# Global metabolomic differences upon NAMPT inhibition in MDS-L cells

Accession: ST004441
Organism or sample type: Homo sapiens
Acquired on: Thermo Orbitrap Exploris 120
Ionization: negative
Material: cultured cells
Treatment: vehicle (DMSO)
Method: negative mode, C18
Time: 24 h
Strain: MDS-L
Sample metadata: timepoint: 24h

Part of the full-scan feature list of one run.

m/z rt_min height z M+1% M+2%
99.009 2.96 2.8e4 - - -
121.039 2.96 3.5e4 - - -
701.539 2.96 4.0e4 - - -
269.212 2.96 3.8e4 - - -
211.134 2.96 3.2e4 - - -
199.170 2.96 3.0e4 - - -
597.529 2.97 1.4e5 1 42 -
349.236 2.97 4.5e4 - - -
513.355 2.97 4.0e4 - - -
487.268 2.97 3.6e4 - - -
116.963 2.97 3.5e4 - - -
116.913 2.97 3.3e4 - - -
146.908 2.97 3.0e4 - - -
84.009 2.97 2.9e4 - - -
255.197 2.97 2.9e4 - - -
535.403 2.97 9.7e4 - - -
147.019 2.97 4.3e4 - - -
180.957 2.97 4.0e4 - - -
473.283 2.97 3.6e4 - - -
116.950 2.97 3.1e4 - - -
329.124 2.97 2.7e4 - - -
124.002 2.98 7.4e4 - - -
237.099 2.98 4.1e4 - - -
433.335 2.98 3.7e4 - - -
403.289 2.98 3.4e4 - - -
197.082 2.98 2.7e4 - - -
551.363 2.98 3.9e4 - - -
641.591 2.98 3.4e4 - - -
345.155 2.98 2.9e4 - - -
341.270 2.99 4.5e4 - - -
840.576 2.99 4.0e4 - - -
129.976 2.99 3.9e4 - - -
99.045 2.99 3.9e4 - - -
229.145 2.99 3.2e4 - - -
247.082 2.99 2.8e4 - - -
311.296 2.99 1.8e5 1 24 -
289.129 2.99 3.4e4 - - -
257.067 2.99 3.4e4 - - -
512.290 2.99 3.0e4 - - -
287.150 2.99 2.8e4 - - -
313.129 3.00 3.6e4 - - -
261.134 3.00 2.9e4 - - -
157.872 3.00 4.4e4 - - -
242.176 3.00 3.0e4 - - -
171.832 3.01 5.4e4 - - -
68.002 3.01 4.2e4 - - -
303.108 3.01 3.3e4 - - -
143.108 3.01 3.2e4 - - -
425.258 3.01 2.7e4 - - -
248.973 3.01 4.8e4 - - -
597.368 3.01 4.4e4 - - -
116.893 3.01 3.7e4 - - -
246.106 3.01 3.0e4 - - -
329.161 3.01 4.1e4 - - -
271.082 3.01 3.7e4 - - -
865.572 3.01 3.6e4 - - -
299.114 3.01 3.3e4 - - -
134.047 3.01 3.3e4 - - -
119.035 3.01 2.8e4 - - -
487.268 3.02 3.7e4 - - -
773.534 3.02 3.0e4 - - -
361.278 3.02 3.0e4 - - -
249.078 3.02 2.8e4 - - -
366.221 3.02 4.1e4 - - -
571.326 3.02 4.1e4 - - -
515.282 3.02 3.7e4 - - -
819.595 3.02 3.7e4 - - -
156.001 3.02 3.0e4 - - -
858.522 3.02 3.0e4 - - -
136.863 3.03 2.4e5 - - -
171.030 3.03 4.7e4 - - -
189.077 3.03 4.3e4 - - -
172.958 3.03 2.9e4 - - -
705.572 3.03 2.9e4 - - -
387.294 3.03 2.9e4 - - -
399.975 3.03 4.0e4 - - -
321.211 3.03 4.0e4 - - -
220.968 3.03 3.5e4 - - -
876.506 3.03 3.2e4 - - -
116.910 3.03 3.1e4 - - -
210.044 3.03 3.1e4 - - -
82.029 3.03 2.7e4 - - -
654.461 3.04 3.8e4 - - -
227.074 3.04 3.6e4 - - -
243.160 3.04 3.2e4 - - -
338.315 3.04 3.6e4 - - -
218.858 3.04 2.8e4 - - -
343.886 3.05 4.9e4 - - -
185.118 3.05 4.6e4 - - -
316.779 3.05 3.6e4 - - -
138.020 3.05 3.2e4 - - -
199.134 3.05 2.9e4 - - -
367.215 3.05 2.9e4 - - -
158.871 3.05 1.4e5 - - -
140.986 3.05 8.6e4 - - -
136.862 3.05 7.9e4 - - -
68.014 3.05 6.3e4 - - -
451.291 3.05 4.9e4 - - -
185.046 3.05 4.5e4 - - -
317.124 3.05 4.4e4 - - -
816.576 3.05 3.5e4 - - -
215.051 3.05 3.4e4 - - -
207.106 3.05 3.3e4 - - -
289.093 3.05 2.8e4 - - -
393.296 3.05 8.7e4 - - -
75.009 3.05 3.7e4 - - -
231.051 3.06 4.6e4 - - -
158.912 3.06 4.2e4 - - -
137.024 3.06 4.0e4 - - -
538.377 3.06 3.7e4 - - -
211.988 3.06 3.6e4 - - -
66.018 3.06 3.6e4 - - -
146.966 3.06 1.6e5 - - -
242.176 3.06 4.7e4 - - -
850.490 3.06 4.0e4 - - -
115.950 3.06 3.3e4 - - -
345.883 3.06 2.8e4 - - -
395.151 3.07 2.1e5 1 23 -
169.834 3.07 1.5e5 - - -
301.238 3.07 9.2e4 - - -
299.113 3.07 3.5e4 - - -
217.108 3.07 3.0e4 - - -
729.626 3.07 3.5e5 1 60 -
533.455 3.07 3.2e5 1 29 -
511.473 3.07 3.0e5 1 35 -
313.192 3.07 2.0e5 1 15 28
323.220 3.07 1.6e5 - - -
340.210 3.07 1.5e5 - - -
495.318 3.07 1.4e5 - - -
353.210 3.07 6.1e4 - - -
114.949 3.08 2.0e5 - - -
857.518 3.08 8.7e4 - - -
807.603 3.08 4.8e4 - - -
136.893 3.08 4.7e4 - - -
229.144 3.08 3.5e4 - - -
876.506 3.08 3.3e4 - - -
395.293 3.08 3.2e4 - - -
671.298 3.08 3.1e4 - - -
837.545 3.08 3.0e4 - - -
419.239 3.08 4.9e4 - - -
468.281 3.08 3.8e4 - - -
116.951 3.08 3.5e4 - - -
758.455 3.08 3.1e4 - - -
315.109 3.08 3.0e4 - - -
155.874 3.09 1.3e5 - - -
883.534 3.09 1.2e5 - - -
561.438 3.09 9.1e4 1 42 -
572.481 3.09 7.6e4 - - -
731.630 3.09 5.2e4 - - -
83.050 3.09 4.6e4 - - -
720.498 3.09 3.8e4 - - -
302.073 3.09 2.9e4 - - -
512.362 3.09 2.5e5 - - -
654.441 3.09 6.0e4 - - -
398.230 3.09 5.6e4 - - -
354.204 3.09 4.5e4 - - -
122.024 3.09 3.3e4 - - -
206.960 3.09 3.1e4 - - -
181.018 3.09 3.0e4 - - -
616.358 3.09 3.0e4 - - -
862.553 3.10 6.3e4 - - -
342.178 3.10 3.7e4 - - -
157.872 3.10 3.5e4 - - -
377.237 3.10 1.7e5 - - -
156.997 3.10 6.6e4 - - -
242.176 3.10 6.0e4 - - -
559.471 3.10 5.3e4 - - -
339.207 3.10 4.6e4 - - -
207.012 3.10 4.4e4 - - -
116.964 3.10 4.3e4 - - -
303.108 3.10 3.5e4 - - -
705.571 3.10 3.4e4 - - -
189.077 3.10 3.0e4 - - -
571.326 3.10 3.0e4 - - -
225.113 3.10 2.8e4 - - -
788.545 3.10 4.4e4 - - -
858.521 3.10 2.9e4 - - -
363.252 3.11 1.7e5 - - -
93.021 3.11 1.5e5 - - -
421.166 3.11 6.2e4 - - -
755.641 3.11 5.8e4 - - -
599.500 3.11 4.7e4 - - -
759.509 3.11 3.7e4 - - -
521.334 3.11 3.3e4 - - -
213.113 3.11 3.3e4 - - -
349.236 3.11 2.9e4 - - -
383.296 3.12 4.9e4 - - -
160.912 3.12 4.3e4 - - -
137.987 3.12 3.9e4 - - -
764.523 3.12 3.8e4 - - -
470.261 3.12 2.9e4 - - -
392.284 3.12 2.8e4 - - -
417.211 3.12 2.8e4 - - -
146.962 3.12 5.3e4 - - -
171.832 3.12 3.8e4 - - -
327.254 3.12 3.8e4 - - -
71.014 3.13 4.0e4 - - -
329.160 3.13 3.8e4 - - -
84.009 3.13 3.1e4 - - -
211.988 3.13 3.0e4 - - -
99.926 3.13 2.9e5 - - -
269.103 3.13 3.7e4 - - -
180.957 3.13 3.5e4 - - -
289.129 3.14 4.1e4 - - -
221.067 3.14 3.3e4 - - -
145.027 3.14 3.3e4 - - -
387.293 3.14 2.9e4 - - -
122.976 3.14 5.6e4 - - -
596.526 3.14 4.9e4 - - -
145.051 3.14 4.0e4 - - -
243.160 3.14 3.8e4 - - -
536.406 3.14 3.5e4 - - -
241.996 3.14 3.1e4 - - -
96.020 3.14 2.8e4 - - -
214.859 3.14 1.6e5 - - -
525.201 3.14 3.3e4 - - -
371.138 3.14 3.1e4 - - -
731.436 3.14 3.0e4 - - -
212.911 3.14 2.7e4 - - -
653.459 3.15 7.0e4 - - -
315.181 3.15 3.0e4 - - -
75.009 3.15 4.5e4 - - -
79.030 3.15 4.2e4 - - -
157.872 3.15 4.0e4 - - -
840.576 3.15 3.8e4 - - -
202.906 3.15 3.6e4 - - -
66.018 3.15 3.4e4 - - -
218.858 3.15 3.0e4 - - -
417.322 3.16 9.6e4 - - -
393.278 3.16 5.5e4 - - -
612.386 3.16 4.0e4 - - -
143.021 3.16 3.1e4 - - -
231.051 3.16 4.3e4 - - -
211.061 3.16 3.6e4 - - -
276.054 3.16 3.4e4 - - -
760.512 3.17 3.6e4 - - -
884.537 3.17 6.2e4 - - -
171.832 3.17 4.0e4 - - -
169.087 3.17 3.0e4 - - -
227.129 3.18 4.0e4 - - -
302.073 3.18 3.5e4 - - -
367.215 3.18 3.0e4 - - -
257.067 3.18 3.9e4 - - -
116.964 3.18 3.6e4 - - -
850.490 3.18 3.4e4 - - -
551.363 3.19 4.0e4 - - -
249.153 3.19 3.3e4 - - -
731.436 3.19 3.2e4 - - -
120.931 3.19 2.9e4 - - -
450.297 3.19 4.3e4 - - -
130.957 3.19 3.8e4 - - -
84.009 3.19 3.5e4 - - -
129.976 3.19 3.3e4 - - -
678.451 3.19 2.7e4 - - -
313.078 3.19 8.8e4 - - -
307.264 3.19 8.3e4 - - -
617.482 3.19 7.5e4 1 46 -
367.270 3.19 5.2e4 - - -
239.060 3.19 4.5e4 - - -
747.517 3.19 4.1e4 - - -
145.051 3.19 4.0e4 - - -
320.190 3.19 4.0e4 - - -
113.061 3.19 3.9e4 - - -
342.178 3.19 3.8e4 - - -
645.130 3.19 3.6e4 - - -
614.562 3.19 3.4e4 - - -
135.045 3.19 2.9e4 - - -
211.134 3.19 2.8e4 - - -
597.368 3.19 2.8e4 - - -
746.513 3.20 5.3e4 - - -
183.066 3.20 3.9e4 - - -
237.099 3.20 3.4e4 - - -
143.021 3.20 3.3e4 - - -
720.497 3.20 2.8e4 - - -
199.170 3.20 2.7e4 - - -
137.024 3.20 3.3e4 - - -
207.106 3.20 2.9e4 - - -
149.945 3.20 2.8e4 - - -
223.020 3.21 4.6e4 - - -
221.082 3.21 4.3e4 - - -
99.926 3.21 3.2e5 - - -
163.912 3.21 2.9e4 - - -
100.926 3.22 4.6e4 - - -
66.018 3.22 3.8e4 - - -
157.872 3.22 3.7e4 - - -
158.912 3.22 2.9e4 - - -
876.506 3.22 2.7e4 - - -
793.579 3.22 2.9e4 - - -
116.945 3.23 4.6e4 - - -
836.538 3.23 4.4e4 - - -
677.449 3.23 3.4e4 - - -
599.544 3.23 8.2e4 - - -
135.945 3.23 6.2e4 - - -
158.976 3.23 5.9e4 - - -
289.129 3.23 4.7e4 - - -
253.217 3.23 4.0e4 - - -
513.365 3.23 4.0e4 - - -
759.508 3.23 3.1e4 - - -
113.024 3.23 3.0e4 - - -
760.512 3.23 2.9e4 - - -
285.098 3.23 2.9e4 - - -
470.261 3.23 2.8e4 - - -
227.056 3.23 2.7e4 - - -
701.594 3.24 1.4e5 - - -
272.820 3.24 4.6e4 - - -
171.030 3.24 3.9e4 - - -
241.996 3.24 3.7e4 - - -
243.160 3.24 3.4e4 - - -
169.087 3.24 2.8e4 - - -
199.098 3.24 4.4e4 - - -
171.832 3.24 4.2e4 - - -
351.252 3.24 4.0e4 - - -
242.176 3.24 4.0e4 - - -
450.297 3.24 3.3e4 - - -
590.339 3.24 3.2e4 - - -
95.025 3.24 3.2e4 - - -
373.297 3.25 4.4e4 - - -
865.571 3.25 3.6e4 - - -
116.904 3.26 3.4e4 - - -
539.326 3.26 2.7e4 - - -
116.906 3.26 2.7e4 - - -
269.212 3.26 5.0e4 - - -
516.391 3.27 1.5e5 - - -
114.936 3.27 1.1e5 - - -
299.114 3.27 3.9e4 - - -
320.190 3.27 3.2e4 - - -
218.858 3.27 3.1e4 - - -
121.016 3.27 3.0e4 - - -
571.326 3.27 2.7e4 - - -
138.890 3.27 4.5e4 - - -
158.912 3.27 3.2e4 - - -
705.571 3.27 2.8e4 - - -
393.278 3.28 2.4e5 1 36 41
207.106 3.28 3.8e4 - - -
303.109 3.28 3.7e4 - - -
182.989 3.28 2.9e4 - - -
173.118 3.28 3.4e4 - - -
172.958 3.28 2.8e4 - - -
171.832 3.28 5.6e4 - - -
403.306 3.28 5.5e4 - - -
102.957 3.28 4.9e4 - - -
116.952 3.28 3.8e4 - - -
579.358 3.28 3.8e4 - - -
122.024 3.28 3.8e4 - - -
130.957 3.28 3.7e4 - - -
73.030 3.28 3.6e4 - - -
746.513 3.28 3.0e4 - - -
129.976 3.29 2.9e4 - - -
307.095 3.29 2.8e4 - - -
282.252 3.29 2.8e4 - - -
189.077 3.29 3.0e4 - - -
317.124 3.30 3.5e4 - - -
96.009 3.30 3.5e4 - - -
115.950 3.30 3.4e4 - - -
247.119 3.30 2.8e4 - - -
222.121 3.30 2.7e4 - - -
99.926 3.30 3.0e5 - - -
115.921 3.30 6.7e4 - - -
333.280 3.30 5.0e4 - - -
128.933 3.30 4.0e4 - - -
840.576 3.30 3.5e4 - - -
156.001 3.30 3.1e4 - - -
202.970 3.30 3.0e4 - - -
145.039 3.31 4.0e4 - - -
271.082 3.31 3.9e4 - - -
137.024 3.31 3.2e4 - - -
116.963 3.31 3.0e4 - - -
215.859 3.31 2.9e4 - - -
68.002 3.32 3.7e4 - - -
837.485 3.32 3.2e4 - - -
75.009 3.32 4.0e4 - - -
259.865 3.32 3.2e4 - - -
599.544 3.32 8.4e4 1 53 -
158.912 3.32 3.4e4 - - -
201.041 3.32 3.3e4 - - -
329.160 3.32 2.9e4 - - -
114.936 3.33 1.0e5 - - -
171.832 3.33 5.7e4 - - -
351.252 3.33 3.6e4 - - -
299.149 3.33 3.5e4 - - -
182.989 3.33 3.4e4 - - -
275.114 3.33 2.8e4 - - -
163.040 3.33 5.4e4 - - -
399.975 3.33 4.5e4 - - -
590.339 3.33 3.7e4 - - -
876.505 3.33 3.6e4 - - -
822.438 3.33 3.4e4 - - -
759.509 3.33 3.4e4 - - -
764.523 3.33 3.4e4 - - -
677.449 3.33 3.2e4 - - -
199.170 3.33 3.1e4 - - -
417.211 3.34 4.0e4 - - -
760.512 3.34 4.0e4 - - -
655.456 3.34 3.3e4 - - -
858.521 3.34 3.1e4 - - -
373.297 3.34 2.9e4 - - -
246.106 3.34 2.8e4 - - -
517.394 3.35 4.6e4 - - -
66.018 3.35 4.6e4 - - -
377.299 3.35 4.5e4 - - -
